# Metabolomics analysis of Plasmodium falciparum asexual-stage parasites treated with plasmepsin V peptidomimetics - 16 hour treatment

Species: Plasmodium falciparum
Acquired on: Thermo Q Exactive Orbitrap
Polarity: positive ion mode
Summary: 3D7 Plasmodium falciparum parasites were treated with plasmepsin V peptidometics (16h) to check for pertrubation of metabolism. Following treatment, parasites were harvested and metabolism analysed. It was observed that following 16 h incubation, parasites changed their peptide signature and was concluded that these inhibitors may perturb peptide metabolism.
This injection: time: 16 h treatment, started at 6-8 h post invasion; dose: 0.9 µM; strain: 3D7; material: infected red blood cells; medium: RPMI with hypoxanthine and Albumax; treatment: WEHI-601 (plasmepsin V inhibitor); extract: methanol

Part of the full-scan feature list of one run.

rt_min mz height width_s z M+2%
12.93 385.129 2.7e5 19 - -
12.93 213.016 8.5e4 13 - -
12.93 221.113 7.3e4 14 - -
12.93 156.102 4.1e4 12 - -
12.93 278.961 3.4e4 9 - -
12.93 152.118 3.3e4 14 - -
12.95 234.997 8.2e4 15 - -
12.95 99.044 6.2e4 13 - -
12.95 498.401 4.4e4 21 - -
12.95 223.018 4.2e4 12 - -
12.97 178.071 6.9e4 19 - -
12.97 367.137 4.9e4 19 - -
12.97 462.850 4.3e4 18 - -
12.97 294.206 4.0e4 10 - -
12.97 318.899 3.5e4 8 - -
12.98 175.107 9.0e4 18 - -
12.98 173.081 5.7e4 13 - -
12.98 289.049 3.5e4 10 - -
13.00 261.108 5.8e4 12 - -
13.00 238.092 5.4e4 14 - -
13.00 190.107 5.1e4 11 - -
13.00 201.037 3.7e4 10 - -
13.01 177.086 7.2e4 9 - -
13.03 327.129 1.9e5 15 - -
13.03 99.044 8.5e4 8 - -
13.03 196.081 5.7e4 21 - -
13.03 268.893 4.1e4 11 - -
13.05 309.129 7.0e4 12 - -
13.05 88.075 5.1e4 20 - -
13.05 330.999 4.2e4 7 - -
13.06 212.122 8.1e4 19 - -
13.06 340.314 7.0e4 19 - -
13.06 304.248 4.8e4 10 - -
13.06 239.127 4.6e4 7 - -
13.06 352.038 4.1e4 10 - -
13.06 656.168 3.9e4 7 - -
13.08 224.113 2.4e5 14 - -
13.08 188.035 1.2e5 17 - -
13.08 617.220 1.2e5 9 - -
13.08 633.193 5.6e4 5 - -
13.08 312.116 4.5e4 13 - -
13.08 280.162 3.8e4 36 - -
13.08 246.133 3.8e4 22 - -
13.08 387.248 3.5e4 9 - -
13.08 106.086 3.3e4 9 - -
13.10 336.066 1.5e5 14 - -
13.10 290.134 1.3e5 14 - -
13.10 204.087 9.9e4 16 - -
13.10 429.207 9.0e4 15 - -
13.10 231.123 3.7e4 8 - -
13.11 401.175 3.0e5 15 - -
13.11 292.102 3.0e5 12 1 -
13.11 229.093 4.1e4 5 - -
13.13 222.097 1.5e5 18 - -
13.13 158.154 5.2e4 8 - -
13.13 246.108 4.7e4 16 - -
13.14 366.132 2.5e5 97 - -
13.14 212.056 1.2e5 11 - -
13.14 183.101 3.4e4 15 - -
13.14 302.898 3.4e4 16 - -
13.16 330.057 1.0e5 14 - -
13.16 204.009 8.4e4 16 - -
13.16 340.180 8.2e4 11 - -
13.16 402.179 5.4e4 9 - -
13.16 212.138 4.2e4 9 - -
13.16 189.037 3.7e4 10 - -
13.16 267.048 3.5e4 15 - -
13.18 354.096 5.7e4 7 - -
13.19 184.920 6.7e4 18 - -
13.19 162.929 4.6e4 7 - -
13.19 270.119 3.2e4 11 - -
13.21 189.123 1.4e5 19 - -
13.21 227.199 5.6e4 18 - -
13.21 183.065 4.8e4 11 - -
13.21 402.144 3.3e4 8 - -
13.23 204.056 6.1e4 19 - -
13.23 250.891 5.0e4 12 - -
13.24 212.129 1.4e5 3 - -
13.24 227.213 6.1e4 5 - -
13.24 340.830 5.3e4 5 - -
13.24 453.257 4.2e4 7 - -
13.26 144.927 2.0e5 26 - -
13.26 618.181 6.4e4 22 - -
13.26 185.044 5.2e4 5 - -
13.28 280.092 5.6e4 10 - -
13.28 162.076 5.3e4 15 - -
13.28 212.174 4.5e4 36 - -
13.28 177.086 3.2e4 10 - -
13.29 262.085 1.3e5 17 - -
13.29 335.063 8.7e4 12 - -
13.29 217.070 7.9e4 16 - -
13.29 160.181 5.5e4 16 - -
13.29 277.730 4.6e4 8 - -
13.29 312.217 4.3e4 10 - -
13.29 232.129 4.1e4 8 - -
13.31 221.024 8.0e4 16 - -
13.32 167.034 2.4e5 45 - -
13.32 392.033 1.8e5 13 - -
13.32 349.766 9.1e4 22 - -
13.32 247.092 7.1e4 13 - -
13.32 452.359 6.8e4 9 - -
13.32 302.565 6.4e4 5 - -
13.32 175.119 4.4e4 14 - -
13.32 294.206 4.4e4 17 - -
13.34 104.070 1.7e5 68 - -
13.34 145.049 1.2e5 19 - -
13.34 408.008 1.2e5 12 - -
13.34 340.327 1.2e5 9 - -
13.34 414.016 9.9e4 11 - -
13.34 453.277 9.5e4 187 - -
13.34 453.447 6.5e4 8 - -
13.34 227.212 6.4e4 3 - -
13.34 414.140 5.7e4 10 - -
13.34 429.990 5.4e4 10 - -
13.34 453.221 5.2e4 3 - -
13.34 234.096 4.8e4 15 - -
13.34 146.081 4.5e4 9 - -
13.34 351.158 4.0e4 13 - -
13.36 255.107 2.1e5 14 - -
13.36 247.128 8.1e4 15 - -
13.36 127.039 7.7e4 11 - -
13.36 561.157 4.9e4 9 - -
13.36 193.142 3.6e4 33 - -
13.37 300.165 1.1e5 13 - -
13.37 220.030 6.9e4 15 - -
13.37 146.165 5.8e4 10 - -
13.37 226.128 4.7e4 11 - -
13.39 212.112 1.2e5 14 - -
13.39 1033.160 9.3e4 8 - -
13.39 1055.136 5.1e4 8 - -
13.39 246.181 4.9e4 14 - -
13.39 792.060 4.9e4 12 - -
13.39 717.115 4.8e4 7 - -
13.41 212.056 1.4e5 10 - -
13.41 88.075 6.9e4 10 - -
13.41 278.092 6.5e4 13 - -
13.42 342.072 2.4e5 16 1 -
13.42 386.025 1.8e5 12 - -
13.42 848.635 8.0e4 3 - -
13.42 360.044 6.1e4 7 - -
13.42 247.079 5.1e4 7 - -
13.44 136.062 2.5e5 15 - -
13.44 352.116 2.4e5 51 - -
13.44 708.078 2.3e5 14 1 -
13.44 461.271 1.6e5 12 1 -
13.44 426.047 1.5e5 8 - -
13.44 161.096 1.3e5 52 - -
13.44 564.049 1.0e5 6 - -
13.44 251.164 8.9e4 6 - -
13.44 239.139 8.1e4 29 - -
13.44 276.195 8.1e4 89 - -
13.44 226.180 5.9e4 19 - -
13.44 263.052 5.6e4 7 - -
13.44 272.233 4.6e4 5 - -
13.44 526.373 4.0e4 11 - -
13.44 227.138 3.9e4 10 - -
13.44 385.130 3.8e4 8 - -
13.45 209.068 1.1e5 17 - -
13.47 1011.176 9.3e4 12 - -
13.47 365.084 6.0e4 7 - -
13.49 343.306 1.4e5 20 - -
13.49 697.087 9.3e4 10 2 -
13.49 359.049 8.9e4 9 - -
13.49 705.574 8.2e4 12 - -
13.49 236.080 5.4e4 8 - -
13.50 360.223 1.4e5 12 - -
13.50 813.681 7.3e4 26 - -
13.50 212.013 5.1e4 10 - -
13.52 524.057 3.3e5 12 1 -
13.52 675.105 2.6e5 11 2 -
13.52 1017.650 1.2e5 11 2 -
13.52 694.584 1.0e5 14 - -
13.52 683.091 1.0e5 10 - -
13.52 716.065 7.9e4 7 2 -
13.52 688.099 6.5e4 7 - -
13.52 1047.618 6.3e4 7 - -
13.53 694.083 2.7e5 10 - -
13.53 705.074 1.7e5 14 1 -
13.53 349.117 1.7e5 54 - -
13.53 1025.637 1.3e5 8 2 -
13.53 686.598 1.2e5 12 - -
13.53 100.112 1.1e5 64 - -
13.53 97.029 8.7e4 18 - -
13.53 1014.646 8.1e4 7 2 -
13.53 88.075 7.5e4 11 - -
13.53 1028.642 6.8e4 11 - -
13.53 1036.627 6.7e4 9 2 -
13.53 547.210 5.1e4 13 - -
13.53 239.127 4.8e4 35 - -
13.53 136.056 4.6e4 19 - -
13.55 104.070 1.8e5 13 - -
13.55 212.074 1.6e5 61 - -
13.55 1006.661 1.5e5 11 2 -
13.55 244.092 1.4e5 15 - -
13.55 192.138 1.2e5 212 - -
13.55 205.118 8.3e4 11 - -
13.55 382.127 6.9e4 16 - -
13.55 212.179 3.9e4 25 - -
13.55 168.069 3.2e4 21 - -
13.57 212.129 1.6e5 7 - -
13.57 132.102 6.6e4 5 - -
13.58 123.055 2.7e5 14 - -
13.58 687.099 2.2e5 16 - -
13.58 428.034 1.9e5 13 - -
13.58 212.116 1.5e5 54 - -
13.58 212.067 1.2e5 11 - -
13.58 162.112 9.5e4 6 - -
13.58 683.593 9.2e4 8 - -
13.58 400.243 8.8e4 21 - -
13.58 116.070 8.1e4 5 - -
13.58 676.107 7.3e4 12 - -
13.58 340.203 7.0e4 27 - -
13.58 713.563 6.7e4 12 - -
13.58 187.108 5.8e4 13 - -
13.58 247.140 5.3e4 13 - -
13.58 212.016 5.1e4 5 - -
13.58 585.165 5.0e4 7 - -
13.60 166.050 2.7e5 48 - -
13.60 351.250 8.7e4 9 - -
13.60 233.113 8.3e4 11 - -
13.60 695.084 7.5e4 6 - -
13.60 150.026 7.0e4 10 - -
13.60 724.556 5.8e4 15 2 -
13.60 183.065 5.8e4 6 - -
13.60 160.097 4.8e4 9 - -
13.61 219.047 2.0e5 15 - -
13.61 392.286 5.9e4 13 - -
13.63 724.050 1.9e5 17 1 -
13.63 740.026 8.9e4 12 - -
13.63 413.790 7.9e4 13 - -
13.63 252.074 6.7e4 11 - -
13.63 243.024 6.4e4 6 - -
13.63 148.039 6.1e4 15 - -
13.63 227.050 4.9e4 12 - -
13.63 401.125 4.6e4 11 - -
13.63 338.182 4.5e4 8 - -
13.65 235.021 2.4e5 19 - -
13.65 388.150 1.8e5 14 1 -
13.65 416.155 1.1e5 14 - -
13.65 257.003 7.3e4 7 - -
13.65 280.091 7.0e4 11 - -
13.65 160.901 6.8e4 31 - -
13.65 456.351 5.9e4 12 - -
13.66 272.977 5.4e4 6 - -
13.68 279.000 7.0e4 6 - -
13.68 599.401 6.9e4 5 - -
13.68 340.179 6.5e4 24 - -
13.68 227.131 4.2e4 17 - -
13.69 214.128 8.0e4 11 - -
13.69 183.113 7.2e4 5 - -
13.69 309.129 6.8e4 11 - -
13.71 179.055 2.4e5 30 - -
13.71 100.112 1.0e5 11 - -
13.71 231.145 9.7e4 10 - -
13.71 203.048 6.7e4 10 - -
13.71 224.043 5.0e4 7 - -
13.73 332.090 2.1e5 39 1 -
13.73 250.188 5.0e4 10 - -
13.74 296.065 1.0e5 10 - -
13.74 280.051 6.9e4 10 - -
13.74 243.118 5.4e4 7 - -
13.74 204.087 4.3e4 23 - -
13.76 117.054 4.5e4 10 - -
13.76 241.129 4.2e4 16 - -
13.77 111.044 2.5e5 19 - -
13.77 284.079 1.5e5 24 - -
13.77 231.116 8.1e4 10 - -
13.77 87.044 5.5e4 7 - -
13.77 738.950 4.9e4 11 - -
13.77 511.075 4.4e4 10 - -
13.77 718.020 4.3e4 10 - -
13.77 777.851 4.1e4 6 - -
13.77 174.076 3.3e4 14 - -
13.79 99.044 1.4e5 10 - -
13.79 260.113 1.1e5 13 - -
13.79 739.985 6.3e4 16 - -
13.79 150.026 6.3e4 7 - -
13.79 85.028 5.9e4 9 - -
13.80 737.989 1.2e5 22 - -
13.80 740.947 3.8e4 11 - -
13.82 733.995 2.6e5 24 - -
13.82 167.080 5.6e4 10 - -
13.82 212.122 5.1e4 10 - -
13.82 232.118 4.2e4 8 - -
13.82 359.101 4.1e4 10 - -
13.82 183.108 3.6e4 8 - -
13.84 344.065 3.0e5 12 - -
13.84 237.063 1.5e5 10 - -
13.84 112.050 1.4e5 10 - -
13.84 362.075 1.3e5 14 - -
13.84 730.000 9.9e4 22 - -
13.84 302.565 8.0e4 6 3 -
13.84 188.115 7.4e4 5 - -
13.84 338.050 6.8e4 12 - -
13.84 177.091 6.2e4 15 - -
13.84 497.337 5.4e4 10 - -
13.84 198.089 5.3e4 11 - -
13.84 104.107 5.2e4 13 - -
13.84 179.041 4.8e4 4 - -
13.84 124.999 3.5e4 14 - -
13.85 174.087 2.6e5 19 1 -
13.85 212.134 6.9e4 10 - -
13.85 336.086 6.0e4 14 - -
13.85 358.979 4.5e4 11 - -
13.85 451.134 4.4e4 5 - -
13.85 230.247 4.1e4 13 - -
13.85 712.065 3.9e4 13 - -
13.87 320.716 7.0e4 12 - -
13.87 722.531 4.6e4 11 - -
13.87 227.152 4.3e4 10 - -
13.87 232.081 3.2e4 7 - -
13.88 723.530 6.6e4 5 - -
13.88 894.998 4.6e4 4 - -
13.90 413.179 7.6e4 10 - -
13.90 724.529 6.0e4 9 - -
13.90 261.144 5.3e4 7 - -
13.90 230.078 5.3e4 9 - -
13.90 146.081 4.6e4 10 - -
13.90 212.015 4.5e4 17 - -
13.92 715.062 2.9e5 21 - -
13.92 169.049 1.3e5 18 - -
13.93 709.070 1.6e5 20 - -
13.93 734.993 5.7e4 7 - -
13.93 671.177 5.3e4 9 - -
13.93 340.046 4.6e4 14 - -
13.95 711.068 3.2e5 19 - -
13.95 90.055 2.6e5 4 - -
13.95 224.084 1.0e5 11 - -
13.95 719.056 8.5e4 18 - -
13.95 884.534 7.2e4 9 1 -
13.95 750.928 5.4e4 16 - -
13.95 385.153 5.2e4 12 - -
13.95 563.523 5.0e4 3 - -
13.95 264.119 5.0e4 7 - -
13.95 872.074 4.6e4 5 - -
13.96 187.060 2.1e5 19 - -
13.96 240.107 1.9e5 13 - -
13.96 401.175 5.6e4 8 - -
13.96 326.280 5.3e4 5 - -
13.96 393.311 4.4e4 29 - -
13.98 717.059 1.8e5 19 - -
13.98 330.139 1.2e5 11 - -
13.98 133.049 7.2e4 8 - -
13.98 372.149 6.9e4 11 - -
13.98 435.331 6.1e4 6 - -
13.99 384.149 2.7e5 25 - -
13.99 247.092 1.7e5 12 - -
13.99 669.178 1.1e5 10 - -
13.99 171.149 1.1e5 108 - -
13.99 308.229 1.0e5 10 - -
13.99 162.021 9.3e4 12 - -
13.99 251.164 9.3e4 12 - -
13.99 472.375 8.1e4 8 - -
13.99 222.112 7.4e4 18 - -
13.99 329.005 7.3e4 4 - -
13.99 162.076 6.8e4 8 - -
13.99 197.065 6.4e4 7 - -
13.99 212.128 4.5e4 8 - -
13.99 562.524 4.3e4 10 - -
13.99 165.054 4.0e4 8 - -
13.99 213.177 3.6e4 11 - -
14.01 118.122 1.6e5 27 - -
14.01 215.094 1.1e5 6 - -
14.01 114.893 1.1e5 19 - -
14.01 100.112 9.9e4 20 - -
14.01 286.149 9.0e4 27 - -
14.01 383.216 9.0e4 3 - -
14.01 285.241 7.9e4 10 - -
14.01 145.049 7.3e4 10 - -
14.01 277.103 6.8e4 9 - -
14.01 132.025 6.5e4 10 - -
14.01 186.077 3.8e4 4 - -
14.03 735.992 2.4e5 24 - -
14.03 731.997 2.0e5 23 - -
14.03 114.055 1.2e5 8 - -
14.03 351.068 1.1e5 7 - -
14.03 754.922 1.0e5 25 - -
14.03 679.570 4.4e4 13 - -
14.04 112.896 2.8e5 31 - -
14.04 343.152 1.5e5 7 - -
14.04 343.305 1.0e5 8 - -
14.04 775.852 9.0e4 11 - -
14.06 233.058 2.8e5 13 - -
14.06 235.021 2.2e5 13 - -
14.06 307.945 9.6e4 10 - -
14.06 342.265 4.4e4 9 - -
14.07 308.120 2.7e5 8 - -
14.07 291.064 2.3e5 12 - -
14.07 290.080 1.6e5 11 - -
14.09 170.021 2.6e5 12 - -
14.09 756.921 1.2e5 10 - -
14.09 758.915 1.1e5 10 - -
14.09 203.052 5.5e4 8 - -
14.09 777.850 5.5e4 9 - -
14.10 479.916 1.4e5 13 - -
14.10 422.961 1.3e5 14 - -
14.10 262.085 7.1e4 8 - -
14.12 368.027 2.1e5 7 - -
14.13 132.105 2.5e5 7 - -
14.13 132.046 2.1e5 9 - -
